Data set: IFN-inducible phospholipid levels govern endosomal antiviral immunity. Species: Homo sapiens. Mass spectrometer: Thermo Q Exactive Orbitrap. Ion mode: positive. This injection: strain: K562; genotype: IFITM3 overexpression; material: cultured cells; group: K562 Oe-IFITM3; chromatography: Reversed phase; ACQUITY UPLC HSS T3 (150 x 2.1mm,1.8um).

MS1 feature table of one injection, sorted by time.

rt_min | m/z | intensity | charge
12.57 | 398.923 | 1.2e4 | -
12.57 | 223.006 | 8.1e3 | -
12.57 | 235.987 | 7.7e3 | -
12.57 | 283.117 | 7.7e3 | -
12.57 | 351.001 | 7.1e3 | -
12.57 | 209.154 | 7.1e3 | -
12.57 | 182.142 | 7.1e3 | -
12.57 | 825.771 | 7.0e3 | -
12.57 | 680.481 | 6.6e3 | -
12.57 | 548.466 | 6.3e3 | -
12.59 | 964.925 | 1.8e4 | 1
12.59 | 206.992 | 8.2e3 | -
12.59 | 178.159 | 7.7e3 | -
12.59 | 127.138 | 6.5e3 | -
12.59 | 197.211 | 7.9e3 | -
12.59 | 125.116 | 6.7e3 | -
12.59 | 235.169 | 6.4e3 | -
12.59 | 848.766 | 6.1e3 | -
12.62 | 235.248 | 1.2e4 | -
12.62 | 264.157 | 7.5e3 | -
12.62 | 452.321 | 7.0e3 | -
12.62 | 306.034 | 6.9e3 | -
12.62 | 223.154 | 6.2e3 | -
12.62 | 978.941 | 1.1e4 | -
12.64 | 155.139 | 7.7e3 | -
12.64 | 127.112 | 7.5e3 | -
12.64 | 157.097 | 6.6e3 | -
12.64 | 822.751 | 6.4e3 | -
12.64 | 243.178 | 6.2e3 | -
12.64 | 1390.173 | 6.1e3 | -
12.65 | 469.403 | 7.1e3 | -
12.67 | 247.051 | 1.5e4 | -
12.67 | 169.180 | 1.0e4 | -
12.67 | 235.254 | 8.4e3 | -
12.67 | 249.271 | 7.6e3 | -
12.67 | 272.185 | 6.5e3 | -
12.67 | 217.012 | 6.2e3 | -
12.68 | 227.206 | 2.1e4 | -
12.68 | 209.161 | 7.4e3 | -
12.68 | 898.607 | 7.1e3 | -
12.68 | 457.320 | 7.0e3 | -
12.70 | 155.148 | 5.3e4 | -
12.70 | 216.179 | 1.9e4 | -
12.70 | 530.981 | 1.4e4 | -
12.70 | 433.004 | 1.2e4 | -
12.70 | 578.903 | 1.0e4 | -
12.70 | 496.900 | 8.8e3 | -
12.70 | 376.217 | 8.8e3 | -
12.70 | 611.355 | 8.5e3 | -
12.70 | 292.876 | 8.5e3 | -
12.70 | 515.007 | 7.3e3 | -
12.70 | 176.143 | 7.0e3 | -
12.70 | 461.359 | 6.8e3 | -
12.70 | 628.958 | 6.8e3 | -
12.70 | 411.299 | 6.6e3 | -
12.70 | 224.165 | 6.0e3 | -
12.71 | 241.222 | 3.3e4 | -
12.71 | 503.377 | 1.3e4 | -
12.71 | 532.939 | 7.7e3 | -
12.73 | 156.079 | 2.9e4 | -
12.73 | 127.128 | 2.3e4 | -
12.73 | 169.109 | 7.0e3 | -
12.73 | 140.143 | 6.5e3 | -
12.74 | 155.101 | 1.9e4 | -
12.74 | 492.404 | 8.5e3 | -
12.74 | 228.159 | 7.5e3 | -
12.74 | 234.917 | 7.0e3 | -
12.74 | 567.328 | 6.0e3 | -
12.76 | 181.028 | 6.9e3 | -
12.77 | 141.093 | 1.0e4 | -
12.77 | 253.216 | 6.8e3 | -
12.79 | 169.163 | 2.3e4 | -
12.79 | 276.253 | 7.4e3 | -
12.79 | 271.227 | 6.4e3 | -
12.79 | 255.018 | 6.3e3 | -
12.79 | 441.393 | 6.1e3 | -
12.82 | 240.065 | 8.1e3 | -
12.82 | 855.584 | 6.5e3 | -
12.82 | 217.012 | 6.5e3 | -
12.82 | 154.094 | 6.4e3 | -
12.82 | 420.318 | 6.3e3 | -
12.82 | 184.206 | 6.0e3 | -
12.84 | 172.161 | 6.5e3 | -
12.85 | 546.955 | 1.6e4 | -
12.85 | 183.194 | 1.3e4 | -
12.85 | 141.156 | 1.3e4 | -
12.85 | 197.211 | 9.3e3 | -
12.85 | 515.424 | 8.4e3 | -
12.85 | 419.170 | 5.8e3 | -
12.87 | 229.016 | 7.9e3 | -
12.87 | 260.928 | 7.2e3 | -
12.87 | 215.978 | 7.0e3 | -
12.88 | 286.237 | 8.0e3 | -
12.88 | 350.064 | 7.9e3 | -
12.88 | 371.327 | 6.9e3 | -
12.91 | 141.134 | 3.8e4 | -
12.91 | 155.133 | 1.3e4 | -
12.91 | 141.150 | 9.0e3 | -
12.91 | 722.261 | 8.4e3 | -
12.91 | 155.138 | 7.6e3 | -
12.91 | 256.191 | 6.8e3 | -
12.91 | 272.186 | 6.4e3 | -
12.91 | 161.154 | 6.2e3 | -
12.93 | 464.952 | 2.1e4 | -
12.93 | 765.577 | 2.0e4 | -
12.93 | 489.217 | 1.3e4 | -
12.93 | 301.158 | 1.2e4 | -
12.93 | 655.381 | 9.9e3 | -
12.93 | 397.284 | 9.9e3 | -
12.93 | 398.923 | 9.7e3 | -
12.93 | 376.218 | 9.4e3 | -
12.93 | 182.173 | 8.2e3 | -
12.93 | 427.294 | 7.1e3 | -
12.94 | 155.148 | 6.7e4 | -
12.94 | 141.133 | 5.2e4 | -
12.94 | 127.118 | 2.4e4 | -
12.94 | 281.247 | 7.6e3 | -
12.94 | 898.607 | 7.4e3 | -
12.94 | 549.172 | 7.2e3 | -
12.96 | 169.163 | 2.1e4 | -
12.96 | 178.159 | 6.1e3 | -
12.97 | 238.212 | 1.4e4 | -
12.97 | 612.262 | 9.4e3 | -
12.97 | 491.214 | 8.7e3 | -
12.97 | 295.227 | 6.7e3 | -
12.97 | 174.185 | 6.0e3 | -
12.99 | 610.266 | 1.4e4 | -
12.99 | 257.220 | 1.1e4 | -
12.99 | 695.242 | 8.1e3 | -
12.99 | 461.359 | 7.7e3 | -
13.00 | 265.087 | 6.4e4 | -
13.00 | 132.133 | 3.7e4 | -
13.00 | 422.206 | 3.4e4 | -
13.00 | 516.237 | 2.2e4 | -
13.00 | 368.168 | 1.8e4 | -
13.00 | 507.183 | 1.8e4 | -
13.00 | 664.303 | 1.4e4 | -
13.00 | 397.185 | 1.3e4 | -
13.00 | 127.112 | 7.7e3 | -
13.00 | 214.217 | 7.1e3 | -
13.00 | 310.310 | 6.5e3 | -
13.02 | 186.185 | 9.0e3 | -
13.02 | 157.097 | 6.1e3 | -
13.02 | 141.185 | 1.5e4 | -
13.02 | 183.179 | 9.9e3 | -
13.02 | 515.007 | 6.6e3 | -
13.05 | 217.111 | 8.4e3 | -
13.05 | 200.184 | 7.7e3 | -
13.05 | 159.042 | 7.7e3 | -
13.05 | 127.131 | 6.6e3 | -
13.07 | 127.129 | 2.2e4 | -
13.07 | 257.128 | 1.6e4 | -
13.07 | 565.142 | 1.0e4 | -
13.08 | 395.188 | 4.3e4 | -
13.08 | 386.135 | 2.8e4 | -
13.08 | 383.269 | 2.2e4 | -
13.08 | 637.285 | 2.1e4 | -
13.08 | 601.214 | 2.1e4 | -
13.08 | 443.305 | 1.9e4 | -
13.08 | 480.165 | 1.9e4 | -
13.08 | 211.194 | 1.8e4 | -
13.08 | 359.116 | 1.6e4 | -
13.08 | 574.195 | 1.5e4 | -
13.08 | 628.232 | 1.5e4 | -
13.08 | 370.165 | 1.3e4 | -
13.08 | 453.146 | 1.3e4 | -
13.08 | 543.255 | 1.3e4 | -
13.08 | 471.113 | 1.1e4 | -
13.08 | 592.161 | 1.0e4 | -
13.08 | 411.299 | 8.9e3 | -
13.08 | 639.281 | 8.0e3 | -
13.08 | 751.560 | 7.9e3 | -
13.08 | 455.143 | 7.5e3 | -
13.08 | 238.024 | 7.4e3 | -
13.08 | 427.378 | 6.6e3 | -
13.08 | 239.248 | 6.5e3 | -
13.08 | 271.227 | 6.4e3 | -
13.10 | 225.209 | 6.5e4 | -
13.10 | 155.148 | 5.3e4 | -
13.10 | 141.092 | 1.8e4 | -
13.10 | 132.096 | 1.5e4 | -
13.10 | 457.320 | 1.2e4 | -
13.10 | 576.191 | 1.1e4 | -
13.10 | 276.902 | 9.5e3 | -
13.10 | 286.931 | 9.3e3 | -
13.10 | 260.258 | 8.8e3 | -
13.10 | 628.957 | 7.6e3 | -
13.10 | 585.243 | 7.2e3 | -
13.10 | 141.150 | 7.2e3 | -
13.10 | 302.905 | 6.3e3 | -
13.10 | 203.113 | 6.3e3 | -
13.10 | 188.165 | 5.8e3 | -
13.11 | 515.423 | 6.0e3 | -
13.13 | 127.118 | 1.9e4 | -
13.14 | 140.105 | 7.6e4 | -
13.14 | 169.164 | 2.0e4 | -
13.14 | 562.929 | 1.8e4 | -
13.14 | 480.926 | 1.7e4 | -
13.14 | 507.202 | 1.0e4 | -
13.14 | 351.001 | 9.5e3 | -
13.14 | 376.217 | 8.6e3 | -
13.14 | 361.378 | 8.1e3 | -
13.14 | 299.258 | 7.3e3 | -
13.14 | 256.191 | 7.1e3 | -
13.14 | 355.689 | 6.9e3 | -
13.14 | 143.139 | 6.2e3 | -
13.16 | 415.273 | 1.1e4 | -
13.16 | 368.292 | 9.7e3 | -
13.16 | 241.133 | 8.1e3 | -
13.17 | 142.144 | 1.8e4 | -
13.17 | 155.175 | 1.5e4 | -
13.17 | 271.236 | 1.3e4 | -
13.17 | 234.917 | 8.2e3 | -
13.17 | 644.931 | 8.1e3 | -
13.17 | 213.204 | 7.5e3 | -
13.17 | 194.154 | 6.5e3 | -
13.17 | 286.237 | 5.8e3 | -
13.19 | 197.211 | 8.3e3 | -
13.19 | 313.143 | 7.7e3 | -
13.22 | 141.133 | 4.1e4 | -
13.22 | 131.082 | 6.2e3 | -
13.22 | 272.186 | 5.8e3 | -
13.22 | 155.102 | 1.5e4 | -
13.22 | 141.093 | 1.3e4 | -
13.22 | 158.118 | 6.7e3 | -
13.22 | 174.128 | 5.9e3 | -
13.25 | 132.122 | 1.1e4 | -
13.25 | 235.170 | 6.7e3 | -
13.25 | 127.107 | 5.8e3 | -
13.25 | 183.179 | 1.0e4 | -
13.25 | 159.138 | 7.9e3 | -
13.25 | 205.086 | 6.7e3 | -
13.27 | 141.133 | 4.1e4 | -
13.28 | 395.312 | 2.1e4 | -
13.28 | 141.149 | 8.9e3 | -
13.28 | 714.586 | 7.8e3 | -
13.28 | 169.232 | 6.2e3 | -
13.30 | 155.208 | 1.7e4 | -
13.30 | 217.012 | 6.1e3 | -
13.31 | 126.092 | 1.2e4 | -
13.31 | 577.152 | 9.4e3 | -
13.31 | 159.157 | 6.1e3 | -
13.33 | 183.194 | 1.3e4 | -
13.33 | 197.194 | 7.3e3 | -
13.34 | 139.050 | 9.1e3 | -
13.36 | 277.097 | 7.0e4 | -
13.36 | 238.068 | 2.3e4 | -
13.36 | 429.289 | 2.0e4 | -
13.36 | 492.175 | 1.7e4 | -
13.36 | 519.194 | 1.7e4 | -
13.36 | 398.145 | 1.6e4 | -
13.36 | 362.074 | 1.4e4 | -
13.36 | 616.180 | 8.4e3 | -
13.37 | 144.038 | 7.0e4 | -
13.37 | 483.123 | 1.5e4 | -
13.37 | 350.064 | 1.3e4 | -
13.37 | 266.173 | 1.2e4 | -
13.39 | 306.204 | 6.0e4 | -
13.39 | 155.148 | 4.9e4 | -
13.39 | 201.160 | 4.7e4 | -
13.39 | 155.149 | 4.1e4 | -
13.39 | 264.157 | 3.7e4 | -
13.39 | 445.233 | 3.4e4 | -
13.39 | 209.010 | 2.9e4 | -
13.39 | 339.178 | 2.9e4 | -
13.39 | 304.038 | 2.4e4 | -
13.39 | 302.196 | 2.2e4 | -
13.39 | 127.118 | 2.0e4 | -
13.39 | 367.209 | 1.6e4 | -
13.39 | 473.265 | 1.5e4 | -
13.40 | 210.135 | 5.8e4 | -
13.40 | 197.053 | 4.7e4 | -
13.40 | 290.269 | 4.5e4 | -
13.40 | 219.035 | 4.5e4 | -
13.40 | 212.005 | 3.9e4 | -
13.40 | 240.233 | 3.0e4 | -
13.40 | 328.186 | 2.8e4 | -
13.40 | 236.029 | 2.8e4 | -
13.40 | 229.016 | 2.6e4 | -
13.40 | 267.063 | 2.3e4 | -
13.40 | 272.258 | 2.3e4 | -
13.40 | 300.290 | 1.9e4 | -
13.42 | 343.296 | 7.3e4 | -
13.42 | 270.058 | 7.3e4 | -
13.42 | 301.285 | 6.7e4 | -
13.42 | 181.170 | 6.2e4 | -
13.42 | 258.064 | 5.8e4 | -
13.42 | 160.170 | 4.9e4 | -
13.42 | 258.279 | 4.4e4 | -
13.42 | 237.027 | 4.0e4 | -
13.42 | 251.035 | 3.8e4 | -
13.42 | 289.932 | 3.8e4 | -
13.42 | 430.271 | 3.6e4 | -
13.42 | 516.356 | 2.5e4 | -
13.42 | 297.065 | 8.6e4 | -
13.42 | 347.363 | 7.8e4 | -
13.42 | 232.145 | 7.5e4 | -
13.42 | 305.059 | 6.7e4 | -
13.42 | 273.057 | 6.7e4 | -
13.42 | 129.102 | 6.6e4 | -
13.42 | 275.054 | 6.4e4 | -
13.42 | 157.134 | 6.4e4 | -
13.42 | 354.121 | 5.1e4 | -
13.42 | 287.081 | 4.9e4 | -
13.42 | 220.996 | 4.2e4 | -
13.42 | 262.045 | 3.6e4 | -
13.42 | 488.324 | 3.5e4 | -
13.42 | 143.118 | 3.4e4 | -
13.42 | 277.052 | 3.2e4 | -
13.42 | 375.394 | 2.5e4 | -
13.42 | 238.098 | 2.4e4 | -
13.42 | 242.023 | 2.3e4 | -
13.42 | 269.058 | 2.3e4 | -
13.42 | 249.275 | 1.8e4 | -
13.45 | 258.002 | 1.0e5 | -
13.45 | 177.044 | 1.0e5 | -
13.45 | 185.201 | 1.0e5 | -
13.45 | 232.037 | 1.0e5 | -
13.45 | 175.029 | 9.8e4 | -
13.45 | 192.042 | 9.8e4 | -
13.45 | 156.007 | 9.8e4 | -
13.45 | 222.022 | 9.6e4 | -
13.45 | 180.995 | 9.6e4 | -
13.45 | 175.999 | 9.5e4 | -
13.45 | 232.073 | 9.3e4 | -
13.45 | 162.001 | 9.2e4 | -
13.45 | 243.080 | 9.2e4 | -
13.45 | 237.047 | 9.0e4 | -
13.45 | 271.973 | 8.7e4 | -
13.45 | 214.060 | 8.0e4 | -
13.45 | 159.010 | 7.8e4 | -
13.45 | 326.378 | 7.7e4 | -
13.45 | 291.107 | 7.7e4 | -
13.45 | 262.998 | 7.5e4 | -
13.45 | 204.954 | 7.5e4 | -
13.45 | 272.102 | 7.4e4 | -
13.45 | 180.011 | 7.1e4 | -
13.45 | 277.092 | 6.9e4 | -
13.45 | 393.253 | 6.3e4 | -
13.45 | 158.002 | 5.9e4 | -
13.45 | 285.083 | 5.9e4 | -
13.45 | 291.124 | 5.8e4 | -
13.45 | 290.125 | 5.8e4 | -
13.45 | 126.985 | 5.7e4 | -
13.45 | 292.131 | 5.5e4 | -
13.45 | 182.992 | 5.3e4 | -
13.45 | 172.976 | 5.2e4 | -
13.45 | 163.997 | 5.0e4 | -
13.45 | 243.986 | 4.9e4 | -
13.45 | 164.016 | 4.8e4 | -
13.45 | 279.087 | 4.7e4 | -
13.45 | 216.045 | 4.6e4 | -
13.45 | 279.100 | 4.6e4 | -
13.45 | 197.033 | 4.6e4 | -
13.45 | 360.362 | 4.5e4 | -
13.45 | 206.970 | 4.2e4 | -
13.45 | 158.022 | 4.2e4 | -
13.45 | 182.008 | 4.1e4 | -
13.45 | 259.000 | 4.0e4 | -
13.45 | 132.181 | 3.7e4 | -
13.45 | 231.086 | 3.6e4 | -
13.45 | 199.217 | 3.5e4 | -
13.45 | 156.113 | 3.5e4 | -
13.45 | 166.021 | 3.3e4 | -
13.45 | 250.979 | 3.0e4 | -
13.45 | 165.013 | 2.9e4 | -
13.45 | 412.321 | 2.9e4 | -
13.45 | 132.130 | 2.6e4 | -
13.45 | 274.097 | 2.5e4 | -
13.45 | 252.065 | 2.5e4 | -
13.45 | 264.267 | 2.5e4 | -
13.45 | 188.144 | 2.5e4 | -
13.45 | 178.040 | 2.2e4 | -
13.45 | 324.145 | 1.0e5 | -
13.45 | 250.251 | 1.0e5 | -
13.45 | 216.028 | 1.0e5 | -
13.45 | 352.177 | 9.6e4 | -
13.45 | 162.149 | 9.2e4 | -
13.45 | 227.002 | 8.8e4 | -
13.45 | 165.965 | 7.4e4 | -
13.45 | 243.057 | 7.1e4 | -
13.45 | 275.115 | 6.8e4 | -
13.45 | 162.128 | 6.7e4 | -
13.45 | 244.033 | 6.5e4 | -
13.45 | 224.001 | 6.3e4 | -
13.45 | 157.170 | 5.8e4 | -
13.45 | 167.964 | 5.7e4 | -
13.45 | 133.983 | 5.4e4 | -
13.45 | 143.981 | 5.2e4 | -
13.45 | 246.033 | 5.1e4 | -
13.45 | 135.003 | 5.0e4 | -
13.45 | 175.001 | 4.7e4 | -
13.45 | 180.045 | 4.6e4 | -
13.45 | 245.054 | 4.6e4 | -
13.45 | 218.024 | 4.5e4 | -
13.45 | 244.954 | 4.4e4 | -
13.45 | 269.247 | 4.1e4 | -
13.45 | 284.993 | 4.0e4 | -
13.45 | 243.032 | 3.8e4 | -
13.45 | 225.998 | 3.7e4 | -
